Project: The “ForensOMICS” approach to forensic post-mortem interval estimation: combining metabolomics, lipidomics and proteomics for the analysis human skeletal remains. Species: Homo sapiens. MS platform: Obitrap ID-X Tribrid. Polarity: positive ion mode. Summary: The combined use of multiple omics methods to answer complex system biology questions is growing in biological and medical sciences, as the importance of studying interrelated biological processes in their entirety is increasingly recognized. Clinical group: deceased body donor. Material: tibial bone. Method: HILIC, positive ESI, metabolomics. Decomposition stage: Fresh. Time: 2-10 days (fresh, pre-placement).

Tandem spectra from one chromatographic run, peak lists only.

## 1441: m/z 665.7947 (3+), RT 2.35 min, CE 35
173.4552	37
173.4644	100
177.1114	26
199.1245	15
221.1374	24
341.3395	16
771.5405	13
820.0112	15
838.2180	14
974.2701	14

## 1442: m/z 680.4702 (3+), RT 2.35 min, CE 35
173.4577	41
177.1113	100
199.1239	34
221.1373	85
229.6502	30
309.1903	19
341.3401	26
664.4553	36
671.2570	19
672.9774	52

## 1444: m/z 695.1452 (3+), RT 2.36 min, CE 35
173.4568	16
173.4643	22
177.1112	100
221.1377	46
341.3402	17
355.7918	16
397.2446	17
679.4087	75
880.8460	16
947.1566	20

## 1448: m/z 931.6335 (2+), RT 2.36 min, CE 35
173.4574	100
173.4670	39
177.1114	59
199.1245	21
221.1375	34
265.1633	16
313.3096	25
353.2157	13
923.6240	23
931.6291	70

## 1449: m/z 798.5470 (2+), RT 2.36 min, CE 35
133.0852	51
147.3358	23
147.3437	36
147.3534	30
147.3617	28
147.3717	25
173.4603	47
177.1113	32
650.8734	20
798.5447	100

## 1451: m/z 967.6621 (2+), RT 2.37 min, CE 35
173.4587	39
175.0953	19
177.1111	75
221.1372	32
341.3400	16
385.3667	21
959.1461	24
959.6500	24
967.6595	100
1522.0543	18

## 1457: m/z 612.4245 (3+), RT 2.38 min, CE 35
173.4612	26
177.1111	100
199.1247	33
221.1376	24
313.3103	21
356.1707	17
647.1852	18
696.4319	20
1498.4517	21
1597.8589	19

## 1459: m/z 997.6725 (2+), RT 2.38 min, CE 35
173.4587	13
173.4665	6
177.1114	20
221.1373	13
227.0800	6
313.3092	13
714.5197	6
997.6765	100
1224.7502	7
1343.0787	6

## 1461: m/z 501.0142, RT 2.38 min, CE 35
100.0756	69
117.0903	100
161.9947	67
175.1315	87
190.1731	65
222.2436	68
236.2827	68
285.8279	61
356.7394	75
424.9231	64

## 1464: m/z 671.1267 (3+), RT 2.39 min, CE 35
173.4558	46
173.4650	75
177.1113	100
221.1377	43
243.1505	14
313.3090	25
665.7850	16
887.6074	18
1136.7025	14
1474.3124	15

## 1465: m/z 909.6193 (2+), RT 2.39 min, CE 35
173.4559	18
173.4646	21
177.1112	36
199.1243	14
221.1376	16
313.3088	14
901.1062	15
909.6227	100
1224.7511	11
1591.2006	10

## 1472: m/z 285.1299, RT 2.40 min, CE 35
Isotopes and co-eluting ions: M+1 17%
63.0556	11
70.0997	9
114.0667	11
285.1298	100

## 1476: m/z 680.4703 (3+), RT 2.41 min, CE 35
173.4557	76
173.4655	100
177.1114	59
199.1241	19
221.1371	39
243.1506	24
265.1636	26
663.4468	39
1224.7574	20
1764.5579	22

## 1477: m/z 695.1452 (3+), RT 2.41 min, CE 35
173.4635	100
177.1114	69
199.1240	14
221.1373	37
228.5690	12
346.8569	12
385.3683	13
607.9684	12
992.7371	14
1990.9111	16

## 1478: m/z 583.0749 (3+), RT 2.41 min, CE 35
173.4582	100
177.1115	51
200.7916	20
221.1377	39
228.6284	27
261.7555	20
272.9683	19
313.3104	22
538.5397	27
695.8184	23

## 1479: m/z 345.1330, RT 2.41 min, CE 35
132.8756	89
133.1004	100
189.8822	98
218.2092	100

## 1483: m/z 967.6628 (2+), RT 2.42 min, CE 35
173.4617	100
177.1113	23
279.8882	8
292.6964	9
333.1893	8
699.4579	8
967.6617	20
1016.6616	9
1268.7601	9
1327.4938	9

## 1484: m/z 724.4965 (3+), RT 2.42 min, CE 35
173.4570	86
173.4665	48
177.1113	100
199.1243	33
221.1374	54
243.1501	21
265.1635	18
341.3411	18
385.3672	18
819.5040	19

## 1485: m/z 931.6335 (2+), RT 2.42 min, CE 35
173.4618	30
177.1112	36
221.1373	23
357.3359	18
414.8300	19
572.0142	17
623.5790	16
810.9857	18
931.6286	100
1168.0228	17

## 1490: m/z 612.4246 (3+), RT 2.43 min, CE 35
147.3453	31
147.3533	31
147.3627	32
147.3725	30
173.4635	45
177.1114	100
221.1374	38
265.1631	30
309.1906	30
595.4750	53

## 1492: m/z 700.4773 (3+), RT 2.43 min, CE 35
173.4620	17
177.1114	100
199.1244	35
221.1376	67
243.1503	24
283.1743	16
313.3091	27
357.3350	22
683.5319	17
954.1475	15

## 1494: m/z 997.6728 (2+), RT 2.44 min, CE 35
173.4571	30
173.4667	16
177.1113	18
221.1371	10
313.3093	7
989.1550	8
989.6528	7
997.6747	100
1400.8457	6
1626.0554	5

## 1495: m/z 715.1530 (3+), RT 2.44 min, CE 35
173.4605	65
177.1114	100
199.1242	26
221.1373	66
243.1507	34
309.1895	26
313.3086	27
341.7767	23
357.3354	31
1048.6387	21

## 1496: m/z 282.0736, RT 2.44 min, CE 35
96.0700	25
107.9850	23
111.0218	21
121.0208	23
134.0957	26
165.0093	21
168.9036	24
218.1118	100
276.7155	22
282.0735	59

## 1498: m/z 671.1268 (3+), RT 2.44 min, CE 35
173.4561	58
173.4653	80
177.1115	100
221.1376	47
255.7183	30
263.5958	32
363.3507	27
417.9102	26
646.8143	33
647.8507	31

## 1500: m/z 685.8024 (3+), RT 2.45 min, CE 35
173.4608	100
177.1115	89
199.1246	39
221.1373	36
221.6390	39
337.7249	31
372.7672	29
457.6319	30
632.6116	32
1130.6495	31

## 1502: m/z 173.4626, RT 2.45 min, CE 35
50.0611	41
50.9725	38
52.9623	46
76.8851	39
128.0702	100
162.8137	40

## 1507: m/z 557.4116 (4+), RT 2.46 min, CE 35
173.4564	100
173.4661	88
177.1113	51
199.1244	26
221.1374	37
265.1635	23
444.5254	18
1176.4281	17
1916.2750	27
1991.8527	20

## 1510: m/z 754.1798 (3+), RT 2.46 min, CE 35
173.4588	100
173.4680	15
177.1115	22
221.1377	19
356.9215	10
754.1811	12
908.4078	12
1066.0939	10
1471.1532	10
1873.6440	10

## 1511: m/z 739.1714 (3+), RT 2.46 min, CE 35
173.4565	100
173.4662	91
177.1113	49
189.1909	17
221.1374	33
265.1635	25
359.9926	17
515.5809	16
598.7523	19
838.6591	18

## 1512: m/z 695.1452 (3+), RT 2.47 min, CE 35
173.4633	100
177.1113	37
221.1375	34
337.7660	23
489.0262	22
510.3481	21
617.8818	21
669.9939	21
809.6545	21
1391.2799	22

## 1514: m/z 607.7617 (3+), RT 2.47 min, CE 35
173.4577	100
177.1118	48
216.6805	33
221.1381	36
260.7510	41
489.4402	40
810.5059	43
1288.6268	48

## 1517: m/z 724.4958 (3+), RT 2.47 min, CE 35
173.4613	60
177.1113	100
199.1247	31
221.1375	84
273.6772	32
309.1897	36
341.3401	38
397.2434	28
679.7573	29
1111.7814	25

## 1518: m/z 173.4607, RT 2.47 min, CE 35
70.0649	89
89.9217	56
104.1395	55
128.0700	100

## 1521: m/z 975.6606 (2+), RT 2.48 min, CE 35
173.4608	71
315.6911	36
371.4818	42
424.9036	45
574.2985	44
631.1258	39
782.6585	39
912.4404	39
949.1891	42
975.6533	100

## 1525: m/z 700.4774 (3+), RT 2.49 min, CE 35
173.4640	30
177.1113	100
199.1247	21
221.1373	54
265.1635	22
313.3092	24
553.3441	21
683.5291	30
1092.6605	25
1701.3141	21

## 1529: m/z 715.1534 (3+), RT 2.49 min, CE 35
173.4598	100
177.1113	64
221.1375	33
283.1751	16
313.3093	19
357.3360	13
820.0125	11
865.5857	11
1541.9983	11
1916.0435	13

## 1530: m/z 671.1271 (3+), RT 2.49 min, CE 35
173.4610	100
177.1114	39
199.1238	11
221.1371	22
227.7170	9
230.6405	9
313.3081	10
1129.9968	10
1285.1401	9
1724.3350	10

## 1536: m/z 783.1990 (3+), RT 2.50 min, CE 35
173.4580	100
173.4675	25
177.1115	36
180.1022	12
221.1375	24
229.6508	12
777.8578	15
968.1583	12
1151.4585	10
1951.0621	10

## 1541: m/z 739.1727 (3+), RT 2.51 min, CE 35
173.4555	58
173.4650	100
177.1114	39
221.1377	30
342.5024	13
357.8709	13
989.6732	17
1446.8656	16
1455.2002	13
1739.6422	14

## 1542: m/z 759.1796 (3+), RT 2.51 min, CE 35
173.4558	88
173.4654	100
177.1113	46
221.1375	33
683.1857	18
738.4651	18
867.5215	17
1298.3784	17
1374.5023	18
1955.7975	18

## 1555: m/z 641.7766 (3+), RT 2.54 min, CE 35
173.4630	100
177.1111	25
237.0123	10
412.6537	11
416.1441	12
487.8623	10
634.4326	10
663.3044	11
749.7324	12
1150.8536	11

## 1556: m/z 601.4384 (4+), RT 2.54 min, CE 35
173.4581	82
173.4655	54
177.1115	100
223.3390	45
415.6855	46
620.5551	45
765.0139	51
897.7668	44
1079.8270	48
1225.4902	47

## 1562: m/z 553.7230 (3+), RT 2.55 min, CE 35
147.3428	75
147.3607	100
173.4573	69
173.4645	67
177.1115	76
221.1372	74
223.0622	75
353.7746	66
355.0695	98
371.1011	82

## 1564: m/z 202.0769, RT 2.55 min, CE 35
56.9516	3
56.9698	3
123.1587	3
202.0770	100

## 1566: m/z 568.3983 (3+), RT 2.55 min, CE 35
173.4601	100
177.1114	39
221.1367	18
321.1371	23
551.4501	35
679.4085	21
790.8965	21
1017.5033	19
1043.2222	20
1086.0479	18

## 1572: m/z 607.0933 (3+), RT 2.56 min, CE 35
173.4594	100
177.1114	41
221.1371	16
251.5667	9
276.3295	10
309.1903	13
591.3554	16
719.5564	11
1321.2164	12
1519.9377	12

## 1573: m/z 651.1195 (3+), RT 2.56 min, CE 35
173.4571	100
173.4666	48
177.1112	27
221.1375	22
239.1401	15
405.9319	16
585.9777	16
1755.2175	18
1916.2206	27
1939.9431	19

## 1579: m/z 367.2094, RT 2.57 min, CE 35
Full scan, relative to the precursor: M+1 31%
69.9016	11
70.0649	13
81.0330	14
81.0695	16
151.1111	28
210.8590	9
349.1969	16
367.2086	100

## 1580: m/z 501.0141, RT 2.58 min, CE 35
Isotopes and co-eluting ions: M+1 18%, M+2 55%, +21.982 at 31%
88.0212	54
89.0202	45
100.0752	58
116.0521	100
117.0901	46
128.0787	45
172.0364	52
175.1324	43
404.3817	46
501.0118	90

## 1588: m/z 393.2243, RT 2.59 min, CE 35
98.9837	18
120.8793	10
155.0097	32
193.1324	19
237.1113	12
240.8998	11
327.3167	11
372.1226	11
375.2126	20
393.2227	100

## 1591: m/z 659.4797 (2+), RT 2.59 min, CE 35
173.4652	8
198.0438	8
198.0803	17
226.0750	25
260.0628	23
320.0295	100
383.9919	51
402.0019	8
447.9539	7
465.9641	7

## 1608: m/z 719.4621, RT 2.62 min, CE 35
89.0598	41
90.0107	27
91.8902	26
133.0861	52
227.2016	100
306.0538	33
356.9404	29
442.8765	36
661.6387	28
703.7035	34

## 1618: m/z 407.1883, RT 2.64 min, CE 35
120.0800	23
157.1600	18
216.8244	14
239.1975	18
251.1562	16
345.0289	20
349.8174	15
407.1912	100

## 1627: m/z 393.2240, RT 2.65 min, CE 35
89.0590	100
133.0850	42
155.9866	28
159.0484	26
193.1321	29
243.1225	30
315.9041	31
375.2128	62

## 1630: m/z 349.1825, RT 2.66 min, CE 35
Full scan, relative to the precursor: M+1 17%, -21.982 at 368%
70.0647	100
71.0852	71
83.0600	93
93.9994	59
95.0850	76
98.0594	64
121.0648	55
169.0963	74
220.1773	84
328.0792	57

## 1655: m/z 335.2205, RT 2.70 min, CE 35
120.0805	100
133.8288	57
173.9362	64
251.2826	53

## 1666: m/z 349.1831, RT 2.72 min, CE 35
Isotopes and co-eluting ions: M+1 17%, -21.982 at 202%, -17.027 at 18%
63.9991	82
70.0648	100
121.0918	89
124.8885	79
298.2148	90
314.3192	91
321.9091	88

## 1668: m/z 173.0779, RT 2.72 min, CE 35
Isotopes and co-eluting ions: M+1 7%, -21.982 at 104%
70.0649	1
86.0596	3
100.0751	2
114.0544	1
173.0777	100

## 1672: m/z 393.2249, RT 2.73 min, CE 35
138.0093	85
140.0597	92
233.0489	84
317.0550	100

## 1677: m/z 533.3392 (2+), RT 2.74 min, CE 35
102.0670	7
133.0852	100
177.1112	52
199.1244	15
221.1374	30
243.1507	9
283.1740	9
524.8260	8
828.5089	10
872.5402	8

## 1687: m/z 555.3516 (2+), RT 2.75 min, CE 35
133.0851	100
173.4639	31
177.1113	49
199.1242	22
221.1372	33
243.1504	14
265.1631	12
353.2155	13
546.8392	12
828.5129	11

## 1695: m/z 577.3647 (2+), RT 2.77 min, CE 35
117.0905	9
133.0852	100
134.0887	15
173.4572	40
173.4667	19
177.1113	48
199.1246	14
221.1374	21
221.6397	8
569.3549	11

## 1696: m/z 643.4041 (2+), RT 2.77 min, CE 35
131.0696	8
133.0853	100
177.1113	45
199.1243	12
221.1375	27
243.1505	11
634.8897	7
635.3923	10
872.5367	8
960.5931	7

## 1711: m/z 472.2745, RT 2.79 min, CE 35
86.0959	100
98.8940	33
112.0752	65
136.0753	37
140.0703	54
148.1685	32
203.1218	36
239.1374	46
458.2254	32
470.6660	34

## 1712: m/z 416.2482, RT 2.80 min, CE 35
70.0647	53
72.0804	75
85.0280	46
89.0593	84
103.0386	75
149.1544	40
185.0910	47
256.1280	100
391.8608	34
396.3366	38

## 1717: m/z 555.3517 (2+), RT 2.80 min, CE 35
133.0852	100
173.4546	34
173.4653	57
177.1112	50
199.1245	14
221.1371	14
346.4360	11
754.8380	12
767.4537	11
898.6498	11

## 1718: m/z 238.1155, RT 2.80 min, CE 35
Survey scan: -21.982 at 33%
63.2313	7
70.3527	7
74.1974	8
77.6057	8
83.3919	7
116.3097	6
173.4555	12
173.4633	20
191.0206	7
238.1153	100

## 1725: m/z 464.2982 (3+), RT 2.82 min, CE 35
133.0852	100
146.0931	9
155.0983	11
177.1113	53
199.1243	20
221.1374	32
221.6393	9
243.1504	15
447.4034	15
547.3301	9

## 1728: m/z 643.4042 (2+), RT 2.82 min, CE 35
133.0853	100
173.4645	8
177.1114	38
199.1244	17
221.1376	32
265.1630	10
353.2162	11
635.3926	10
916.5673	9
1048.6423	11

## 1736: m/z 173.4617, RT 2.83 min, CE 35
56.0492	53
58.0284	60
70.0648	100
72.0805	41
76.1086	29
98.0596	53
103.0253	28
114.0909	64
116.0699	38
130.0093	30

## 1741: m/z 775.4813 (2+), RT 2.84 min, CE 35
131.0695	10
133.0852	86
173.4539	13
173.4633	100
177.1113	45
221.1376	33
243.1502	13
767.4667	11
775.4838	11
1092.6675	10

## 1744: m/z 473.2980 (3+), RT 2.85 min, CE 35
147.3524	65
147.3607	68
173.4624	100
220.8789	44
303.1333	42
494.3964	41
496.0062	44
564.3392	40
596.3130	44
725.5247	42

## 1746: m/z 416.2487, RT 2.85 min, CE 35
72.0803	39
103.0384	100
133.0851	73
163.8222	30
227.0851	31
276.2989	30
365.3336	29
408.6863	28

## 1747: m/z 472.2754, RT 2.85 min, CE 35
72.0717	62
76.0381	64
86.0959	100
93.0696	67
117.1457	69
121.9228	66
150.8363	62
208.0453	63
250.7901	74

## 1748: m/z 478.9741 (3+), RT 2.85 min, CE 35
124.0801	17
133.0852	100
173.4617	9
177.1114	57
178.1149	11
199.1245	25
221.1373	37
243.1508	10
397.2415	8
635.3834	8

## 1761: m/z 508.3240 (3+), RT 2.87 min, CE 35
133.0852	100
155.0983	8
177.1113	53
199.1243	21
221.1373	37
221.6389	8
243.1502	15
265.1636	11
635.3864	9
679.4104	9

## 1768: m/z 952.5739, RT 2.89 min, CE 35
105.0693	70
144.1907	63
145.0081	64
147.1123	79
177.1115	98
256.0759	87
408.4612	80
602.5012	97
609.8126	89
929.4926	100

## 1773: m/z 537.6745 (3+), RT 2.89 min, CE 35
173.4545	24
173.4637	100
177.1116	64
221.1373	24
234.6790	15
282.2784	16
398.4313	14
713.1891	19
860.0610	15
1375.1663	17

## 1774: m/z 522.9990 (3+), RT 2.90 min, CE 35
133.0852	100
147.3429	10
147.3529	10
147.3614	13
173.4644	13
177.1113	44
221.1371	17
243.1512	10
427.8300	9
1491.5660	10

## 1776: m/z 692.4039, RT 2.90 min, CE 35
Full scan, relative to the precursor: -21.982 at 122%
89.0046	45
89.0592	100
94.0238	49
127.0910	51
184.0726	50
297.9926	44
448.2815	44

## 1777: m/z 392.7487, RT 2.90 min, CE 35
68.6866	26
77.7173	25
132.3536	31
139.3336	25
142.8662	26
173.4565	100
173.4656	93
223.2438	26
310.4347	26

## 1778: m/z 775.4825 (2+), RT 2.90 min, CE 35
133.0851	100
173.4571	50
173.4667	26
177.1111	44
199.1246	14
221.1375	32
309.1893	10
397.2426	13
767.4709	11
775.4758	12

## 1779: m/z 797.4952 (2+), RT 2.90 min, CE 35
133.0852	100
173.4550	10
173.4641	39
177.1113	52
199.1243	9
221.1372	28
243.1509	10
674.1920	8
1312.7937	9
1313.8021	11

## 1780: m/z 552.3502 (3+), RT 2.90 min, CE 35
147.3468	24
147.3559	45
147.3647	30
173.4625	31
177.1115	100
199.1241	35
221.1375	52
229.6501	23
309.1905	23
1561.0757	23

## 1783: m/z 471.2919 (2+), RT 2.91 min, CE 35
173.4622	100
227.1381	25
284.1592	38
285.1635	21
355.1977	18
356.1986	23
415.0129	13
629.6318	15
806.6442	14
842.4539	13

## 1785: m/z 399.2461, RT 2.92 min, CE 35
71.0850	4
296.2935	100

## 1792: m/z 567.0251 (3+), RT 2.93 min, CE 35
173.4609	100
177.1114	48
199.1244	19
221.1374	35
243.1504	17
265.1636	10
353.2142	10
643.3818	8
784.4847	10
1492.9265	8

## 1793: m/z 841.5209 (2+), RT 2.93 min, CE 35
173.4606	100
177.1113	59
199.1245	13
221.1373	29
353.2158	11
642.7589	12
833.0150	13
833.5078	20
841.5173	27
1312.7909	16

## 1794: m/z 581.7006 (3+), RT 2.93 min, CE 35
147.3435	22
147.3612	24
147.3707	21
173.4617	33
177.1113	100
199.1245	23
221.1378	87
243.1502	19
265.1635	23
353.2167	16

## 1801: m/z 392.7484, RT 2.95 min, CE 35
63.0524	51
73.0792	59
89.0593	100
104.9202	50
108.1395	50
208.8153	58
210.1817	51
212.9378	55
239.2209	47

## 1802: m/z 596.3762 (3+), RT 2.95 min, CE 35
173.4549	26
173.4639	100
175.0957	21
177.1114	95
199.1238	23
221.1373	85
229.6503	16
243.1507	16
965.8430	15
1644.8060	17

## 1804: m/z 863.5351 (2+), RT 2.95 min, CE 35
147.3444	26
147.3532	44
147.3624	38
147.3708	28
173.4626	55
175.0957	27
177.1113	100
221.1377	69
312.6680	26
686.5197	27

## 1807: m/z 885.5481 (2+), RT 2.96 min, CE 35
173.4594	100
177.1113	36
221.1373	17
243.1516	8
678.4249	9
877.0358	9
885.5469	21
1268.7744	10
1400.8474	10
1596.5991	8

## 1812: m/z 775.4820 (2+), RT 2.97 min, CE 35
133.0853	100
173.4563	36
173.4661	29
177.1112	59
221.1376	23
285.0080	13
480.2346	11
767.4700	27
775.4869	16
1505.7621	12

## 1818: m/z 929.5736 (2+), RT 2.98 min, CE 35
173.4554	51
173.4647	100
177.1113	91
221.1378	38
309.1902	28
546.1042	26
637.4946	28
773.3774	29
929.5760	28
1831.1995	30

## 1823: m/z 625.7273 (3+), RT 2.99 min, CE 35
173.4607	55
175.0954	13
177.1113	100
199.1242	35
221.1373	76
251.6638	29
797.4976	13
960.5858	17
1049.6399	14
1585.1024	14

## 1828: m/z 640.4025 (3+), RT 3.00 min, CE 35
173.4607	100
177.1115	32
199.1241	12
221.1373	19
265.1635	11
285.5151	11
455.7401	12
623.5071	14
819.5032	10
1641.5537	11

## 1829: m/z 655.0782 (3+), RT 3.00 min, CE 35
173.4562	62
173.4654	79
177.1113	100
199.1241	34
221.1376	75
229.6508	40
309.1891	51
326.3355	38
1166.1387	31
1827.6190	30

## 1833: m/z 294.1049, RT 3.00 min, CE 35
145.9390	80
184.1492	72
275.0603	71
294.1054	100
